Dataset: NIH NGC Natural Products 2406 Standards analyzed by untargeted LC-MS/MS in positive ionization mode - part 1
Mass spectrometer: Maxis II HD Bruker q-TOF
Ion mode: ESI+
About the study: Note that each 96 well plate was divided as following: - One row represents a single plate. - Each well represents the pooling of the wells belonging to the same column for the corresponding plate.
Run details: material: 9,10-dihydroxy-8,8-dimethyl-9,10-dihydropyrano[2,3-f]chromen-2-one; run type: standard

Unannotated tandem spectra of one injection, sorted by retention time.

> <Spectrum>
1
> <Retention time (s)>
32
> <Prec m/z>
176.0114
MZ	norm. int. (%)
77.000	12
77.990	9
81.999	4
86.005	53
88.005	4
95.011	100
96.004	16
100.962	4
104.016	44
107.000	8
109.990	5
116.007	19
125.012	15
146.006	5

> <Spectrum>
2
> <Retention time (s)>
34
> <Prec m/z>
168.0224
MZ	norm. int. (%)
83.998	15
88.013	19
91.987	31
92.991	45
100.002	95
101.000	20
102.001	76
108.019	100
109.008	70
110.004	16
112.004	15
117.027	16
120.981	24
138.995	20

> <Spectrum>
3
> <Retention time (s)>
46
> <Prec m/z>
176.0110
MZ	norm. int. (%)
79.020	4
86.007	24
86.986	4
95.010	100
96.005	11
103.894	4
104.016	30
107.001	9
108.015	6
109.015	5
116.008	22
116.995	4
125.012	13
146.010	12

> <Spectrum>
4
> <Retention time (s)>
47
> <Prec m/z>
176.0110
MZ	norm. int. (%)
77.001	9
77.990	5
86.006	35
86.996	17
88.003	6
95.011	100
96.009	12
104.017	55
107.001	10
116.007	32
117.005	6
118.001	6
125.012	12
146.009	10

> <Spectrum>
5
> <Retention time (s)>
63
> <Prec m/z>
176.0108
MZ	norm. int. (%)
85.879	3
86.004	34
86.994	7
94.971	5
95.009	100
95.112	4
95.999	8
104.015	13
105.008	4
107.002	13
116.007	14
118.991	4
125.007	8
126.005	5

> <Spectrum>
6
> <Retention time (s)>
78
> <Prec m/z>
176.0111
MZ	norm. int. (%)
77.990	7
85.973	7
86.003	20
86.993	8
95.010	100
96.003	12
100.976	7
103.995	7
104.015	19
105.018	4
107.002	5
116.008	27
125.014	13
146.009	13

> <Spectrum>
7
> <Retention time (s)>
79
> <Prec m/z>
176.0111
MZ	norm. int. (%)
72.996	5
86.006	45
86.995	22
88.001	5
95.010	100
96.007	13
97.996	8
99.991	7
104.015	96
107.001	10
107.038	7
116.006	28
125.010	7
146.009	16

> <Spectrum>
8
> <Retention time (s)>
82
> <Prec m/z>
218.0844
MZ	norm. int. (%)
88.001	12
96.050	7
106.014	9
117.061	20
119.028	11
128.005	9
140.010	14
145.051	53
146.060	41
147.066	26
148.077	7
159.007	9
174.055	18
203.059	100

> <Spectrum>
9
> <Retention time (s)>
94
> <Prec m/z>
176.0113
MZ	norm. int. (%)
86.005	13
87.929	4
88.006	6
89.985	4
95.010	100
95.075	6
95.999	19
104.014	33
107.000	10
116.005	13
116.101	6
125.013	7
134.984	4
146.007	5

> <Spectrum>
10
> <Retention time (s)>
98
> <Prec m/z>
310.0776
MZ	norm. int. (%)
157.092	4
158.060	10
159.071	13
160.077	8
170.059	5
172.952	4
186.056	5
188.070	4
190.963	4
201.044	4
216.066	68
217.067	8
231.090	100
310.073	27

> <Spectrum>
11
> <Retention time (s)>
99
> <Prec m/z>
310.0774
MZ	norm. int. (%)
117.073	6
154.942	6
158.072	9
160.073	24
183.068	8
208.975	7
216.070	37
216.850	5
217.063	9
231.059	8
231.089	100
232.090	14
235.166	5
293.028	6

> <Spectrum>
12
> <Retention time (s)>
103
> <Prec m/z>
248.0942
MZ	norm. int. (%)
120.082	5
146.059	43
147.065	39
175.061	25
176.067	28
177.057	6
177.080	14
186.055	10
190.159	7
204.058	12
233.069	85
234.076	5
248.093	100

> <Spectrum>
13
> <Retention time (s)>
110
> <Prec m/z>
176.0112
MZ	norm. int. (%)
77.002	10
77.990	10
85.983	5
86.006	44
86.991	4
93.121	4
95.010	100
96.003	15
99.977	4
104.014	44
116.007	28
116.994	4
125.009	5
146.006	13

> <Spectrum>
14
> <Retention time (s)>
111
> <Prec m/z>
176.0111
MZ	norm. int. (%)
80.017	7
86.004	47
86.992	5
87.070	5
88.005	5
95.008	100
96.000	23
104.016	27
106.998	4
109.989	7
116.005	17
116.152	5
118.948	6
146.010	13

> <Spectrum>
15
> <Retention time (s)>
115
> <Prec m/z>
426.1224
MZ	norm. int. (%)
103.017	10
122.036	4
137.061	4
150.029	6
202.055	6
203.058	6
209.039	16
219.053	4
308.086	6
322.110	5
324.089	4
336.088	7
338.100	13
426.117	100

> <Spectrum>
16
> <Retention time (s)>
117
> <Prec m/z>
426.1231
MZ	norm. int. (%)
145.050	3
148.015	4
163.037	3
203.056	20
209.042	12
218.079	6
306.085	3
308.097	7
309.095	5
322.109	10
323.085	3
336.088	5
338.106	11
426.119	100

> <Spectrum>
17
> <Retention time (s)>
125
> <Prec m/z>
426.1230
MZ	norm. int. (%)
137.061	4
203.057	12
209.044	17
218.080	6
234.076	4
290.076	3
293.063	3
308.091	9
322.070	2
322.108	7
324.087	3
336.089	3
338.100	12
426.118	100

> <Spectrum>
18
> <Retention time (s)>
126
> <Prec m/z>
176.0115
MZ	norm. int. (%)
86.004	25
86.054	6
88.002	4
95.009	100
95.030	5
95.120	5
95.999	10
102.955	4
103.993	4
104.014	34
105.009	4
116.006	27
117.002	6
137.003	11

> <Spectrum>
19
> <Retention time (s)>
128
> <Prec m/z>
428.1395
MZ	norm. int. (%)
179.035	2
205.073	15
206.079	5
209.043	19
218.077	4
220.096	10
236.090	4
294.107	3
324.084	4
338.101	9
340.117	8
365.090	2
366.099	3
428.135	100

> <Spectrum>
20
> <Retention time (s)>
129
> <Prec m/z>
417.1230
MZ	norm. int. (%)
115.038	9
153.070	11
165.094	14
181.061	22
199.075	16
200.080	17
255.066	100
256.072	21
277.166	9
284.046	12
285.736	12
321.074	16
339.269	12
398.136	13

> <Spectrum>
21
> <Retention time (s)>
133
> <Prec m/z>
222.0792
MZ	norm. int. (%)
91.059	5
92.025	8
104.016	16
107.060	6
107.077	6
117.070	6
149.130	13
150.031	14
151.034	6
154.029	9
178.026	100
179.059	5
207.050	46
208.054	5

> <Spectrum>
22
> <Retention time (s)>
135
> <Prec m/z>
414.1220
MZ	norm. int. (%)
189.053	5
310.071	5
334.071	12
335.077	5
336.087	13
338.066	12
353.090	13
362.062	5
364.080	18
365.083	5
368.112	21
396.108	100
397.111	18
414.116	44

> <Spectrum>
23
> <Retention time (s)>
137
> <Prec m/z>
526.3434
MZ	norm. int. (%)
85.028	2
110.097	3
111.105	2
123.044	2
128.107	5
222.221	5
240.233	3
346.274	13
347.274	2
364.283	8
365.287	1
508.324	11
509.333	2
526.338	100

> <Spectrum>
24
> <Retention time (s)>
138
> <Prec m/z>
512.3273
MZ	norm. int. (%)
72.018	9
96.077	8
131.049	8
153.030	9
194.190	9
205.072	11
220.098	92
303.162	9
332.254	32
333.261	29
350.266	23
398.143	8
434.114	12
512.329	100

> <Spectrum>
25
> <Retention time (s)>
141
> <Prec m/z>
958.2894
MZ	norm. int. (%)
179.069	7
206.080	5
220.096	59
221.100	7
323.090	6
335.093	3
352.115	4
353.102	21
354.103	4
365.106	5
384.142	5
414.154	100
415.158	24
416.162	5

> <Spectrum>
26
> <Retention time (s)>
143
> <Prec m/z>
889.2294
MZ	norm. int. (%)
253.048	4
283.059	100
284.061	15
445.111	15

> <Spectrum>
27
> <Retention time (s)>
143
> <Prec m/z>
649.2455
MZ	norm. int. (%)
178.022	5
179.069	6
220.095	61
221.068	27
221.098	7
236.090	100
237.093	13
308.066	5
323.089	6
350.072	5
353.100	17
365.100	7
414.154	82
415.153	17

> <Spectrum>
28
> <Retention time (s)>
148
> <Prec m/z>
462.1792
MZ	norm. int. (%)
81.072	26
148.052	21
193.049	35
195.062	19
209.030	33
286.052	19
302.173	66
310.084	23
322.079	30
324.103	18
355.114	54
365.093	30
383.112	100
444.188	20

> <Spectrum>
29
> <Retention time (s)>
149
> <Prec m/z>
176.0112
MZ	norm. int. (%)
73.967	4
76.999	6
86.005	15
86.996	9
88.976	4
94.989	3
95.010	100
96.013	4
104.014	36
107.001	3
116.007	12
125.009	8
146.006	4

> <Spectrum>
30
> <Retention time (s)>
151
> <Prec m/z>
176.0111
MZ	norm. int. (%)
76.998	22
77.990	16
86.005	73
86.995	7
87.990	5
95.010	100
95.084	6
96.001	11
104.013	28
116.006	39
118.002	7
125.016	4
146.005	11
152.989	5

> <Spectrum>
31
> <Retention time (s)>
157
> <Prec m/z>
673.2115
MZ	norm. int. (%)
214.081	3
216.064	15
217.064	3
231.088	100
232.093	10
233.082	5
261.058	3
364.097	4
366.104	3
380.109	4
394.123	8
395.139	7
423.124	6
480.119	4

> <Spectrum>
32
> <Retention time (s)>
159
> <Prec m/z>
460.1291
MZ	norm. int. (%)
166.061	19
179.070	12
181.087	16
195.066	33
235.094	12
338.066	12
353.089	10
365.093	10
368.110	12
380.075	7
396.105	100
397.106	21
414.119	28
415.118	8

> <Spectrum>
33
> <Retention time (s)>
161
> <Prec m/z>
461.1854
MZ	norm. int. (%)
136.053	9
139.076	10
152.047	14
166.063	38
167.069	9
169.085	6
181.086	36
195.065	100
196.067	10
207.097	11
235.097	26
263.090	9
431.172	60
432.175	14

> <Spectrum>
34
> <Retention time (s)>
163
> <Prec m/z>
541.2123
MZ	norm. int. (%)
167.069	4
181.084	9
269.081	4
299.089	22
300.098	4
313.106	4
419.115	19
420.116	6
433.129	5
451.129	3
465.153	38
466.156	12
511.157	4
541.206	100

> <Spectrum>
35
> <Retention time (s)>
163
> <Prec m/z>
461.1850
MZ	norm. int. (%)
105.034	17
124.049	22
166.062	72
167.069	35
179.033	32
181.084	39
193.049	39
195.064	100
196.067	38
207.101	19
235.094	49
263.091	17
397.124	17
431.172	56

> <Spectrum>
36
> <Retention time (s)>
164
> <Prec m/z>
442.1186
MZ	norm. int. (%)
121.026	10
122.030	13
141.065	11
150.030	17
161.033	9
163.042	14
189.051	12
193.049	100
194.049	12
247.065	11
247.097	13
265.199	13
315.100	13
400.247	11

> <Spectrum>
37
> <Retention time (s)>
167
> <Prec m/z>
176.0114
MZ	norm. int. (%)
76.999	5
86.005	23
86.994	6
95.010	100
95.997	12
104.014	32
116.007	15
117.999	3
118.946	5
125.012	13
146.010	13

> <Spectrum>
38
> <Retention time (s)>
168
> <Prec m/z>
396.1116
MZ	norm. int. (%)
305.033	17
306.029	8
307.083	14
320.057	42
321.060	16
322.072	13
335.078	8
336.088	19
337.097	7
348.051	41
363.072	20
366.063	13
378.101	23
396.108	100

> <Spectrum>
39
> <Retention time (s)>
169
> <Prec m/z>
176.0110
MZ	norm. int. (%)
76.973	5
77.000	13
77.984	6
86.003	27
86.992	7
95.010	100
95.131	5
96.002	14
97.004	5
104.015	40
107.001	11
116.006	49
125.013	7
146.008	7

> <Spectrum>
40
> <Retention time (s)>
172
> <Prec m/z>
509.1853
MZ	norm. int. (%)
272.067	3
417.099	4
433.091	5
433.129	4
445.130	4
461.121	17
462.133	4
463.139	11
475.137	5
476.144	5
479.133	16
491.171	4
494.159	4
509.181	100

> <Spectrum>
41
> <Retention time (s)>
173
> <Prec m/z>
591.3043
MZ	norm. int. (%)
157.101	13
185.131	22
231.137	17
237.168	9
275.177	13
421.240	23
422.249	16
423.255	19
431.252	12
449.266	41
477.267	22
495.277	100
496.273	21
591.312	11

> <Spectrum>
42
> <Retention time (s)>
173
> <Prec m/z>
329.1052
MZ	norm. int. (%)
143.085	9
183.010	9
200.047	10
201.053	8
215.029	15
228.043	8
229.047	9
256.036	10
257.053	12
258.050	33
273.075	42
301.071	100
316.089	10
329.107	29

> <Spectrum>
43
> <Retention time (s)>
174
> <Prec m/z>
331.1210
MZ	norm. int. (%)
215.033	5
228.040	3
229.047	6
256.036	12
257.043	3
258.050	24
273.074	25
286.047	7
301.069	100
302.071	14
316.092	17
331.116	50

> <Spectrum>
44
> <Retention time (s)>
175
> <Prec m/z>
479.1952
MZ	norm. int. (%)
124.054	11
151.042	11
152.046	22
167.070	15
169.040	8
176.083	11
181.087	17
189.088	25
195.065	100
201.079	12
203.069	11
207.098	10
213.111	9
247.100	16

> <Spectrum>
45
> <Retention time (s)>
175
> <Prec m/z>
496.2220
MZ	norm. int. (%)
176.083	40
177.060	6
181.084	13
189.054	6
189.091	34
190.100	9
192.081	8
195.066	100
196.065	10
205.087	10
207.100	37
247.091	14
267.121	14
415.171	14

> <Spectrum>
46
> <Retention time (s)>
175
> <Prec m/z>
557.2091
MZ	norm. int. (%)
139.080	14
161.060	20
176.061	15
176.084	79
192.082	18
195.065	30
205.089	27
207.098	100
221.080	13
227.126	12
231.103	32
255.087	12
267.124	20
345.189	15

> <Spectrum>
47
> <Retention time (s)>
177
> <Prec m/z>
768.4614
MZ	norm. int. (%)
72.081	11
166.058	21
167.068	12
181.085	70
195.063	100
211.097	11
217.195	14
235.204	17
253.220	25
289.234	12
300.096	17
427.173	17
445.183	50
446.189	24

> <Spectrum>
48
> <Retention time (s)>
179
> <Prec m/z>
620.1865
MZ	norm. int. (%)
293.053	4
314.062	22
322.073	16
323.066	78
324.069	5
329.083	15
470.129	100
471.133	11

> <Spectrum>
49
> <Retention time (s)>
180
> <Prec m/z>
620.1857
MZ	norm. int. (%)
206.075	3
287.337	3
289.253	4
305.060	4
308.062	10
313.069	4
314.065	44
314.265	4
322.077	8
323.066	100
324.069	9
329.085	10
463.244	4
470.128	61

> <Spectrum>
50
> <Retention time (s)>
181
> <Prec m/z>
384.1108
MZ	norm. int. (%)
190.049	19
207.042	8
209.059	7
235.037	12
237.052	17
263.035	15
265.048	11
291.024	9
293.049	10
321.038	64
322.042	8
352.079	50
353.080	10
384.106	100

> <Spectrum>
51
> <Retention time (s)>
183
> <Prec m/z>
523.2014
MZ	norm. int. (%)
231.137	24
297.071	16
301.110	13
310.081	17
311.089	58
323.089	67
324.093	25
337.107	18
339.086	49
340.068	14
340.093	32
355.115	100
356.126	14
523.195	67

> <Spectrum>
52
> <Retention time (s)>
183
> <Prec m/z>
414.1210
MZ	norm. int. (%)
135.077	15
149.025	25
203.075	23
205.074	33
206.077	18
220.096	100
221.078	32
262.064	15
323.055	43
340.101	17
353.101	23
365.110	19
382.126	23
396.105	27

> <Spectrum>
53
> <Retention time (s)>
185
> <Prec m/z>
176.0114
MZ	norm. int. (%)
76.998	8
86.004	19
86.995	12
94.985	6
95.009	100
95.085	4
95.998	11
104.014	34
107.001	3
107.020	4
107.990	3
116.005	18
146.007	12

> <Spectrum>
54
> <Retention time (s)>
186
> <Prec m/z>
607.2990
MZ	norm. int. (%)
79.020	23
157.101	46
158.105	32
185.129	35
206.081	84
209.043	53
217.121	23
229.124	21
231.136	100
232.139	62
382.129	71
400.139	21
493.260	26
494.257	23

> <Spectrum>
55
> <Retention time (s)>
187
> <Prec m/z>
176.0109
MZ	norm. int. (%)
76.999	4
77.988	6
85.956	4
86.004	31
86.996	16
94.909	4
94.954	4
95.009	100
96.004	15
104.014	32
107.000	4
116.005	13
125.010	6
146.008	10

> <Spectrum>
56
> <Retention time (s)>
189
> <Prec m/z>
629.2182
MZ	norm. int. (%)
216.064	17
231.088	100
232.091	17
629.212	47

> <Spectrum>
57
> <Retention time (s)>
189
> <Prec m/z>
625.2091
MZ	norm. int. (%)
165.055	7
191.058	5
206.081	100
207.084	13
209.045	37
352.079	8
366.095	5
367.107	8
382.128	67
383.136	13
400.136	18
414.121	14
590.162	12
608.179	14

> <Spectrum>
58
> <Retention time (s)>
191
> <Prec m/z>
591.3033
MZ	norm. int. (%)
79.022	100
159.118	18
173.094	19
177.127	61
229.124	23
231.135	22
247.133	62
249.150	25
403.260	16
431.253	14
449.269	17
477.268	30
495.272	96
496.277	22

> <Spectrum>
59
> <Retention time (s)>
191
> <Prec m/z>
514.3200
MZ	norm. int. (%)
117.070	9
133.101	9
145.101	100
146.103	9
157.101	25
173.095	84
185.131	20
191.106	26
203.143	65
204.145	6
231.137	57
232.141	7
249.148	68
250.151	8

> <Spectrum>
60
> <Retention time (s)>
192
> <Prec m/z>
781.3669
MZ	norm. int. (%)
106.087	3
255.065	9
270.051	24
271.052	4
285.075	100
286.077	12
288.251	3
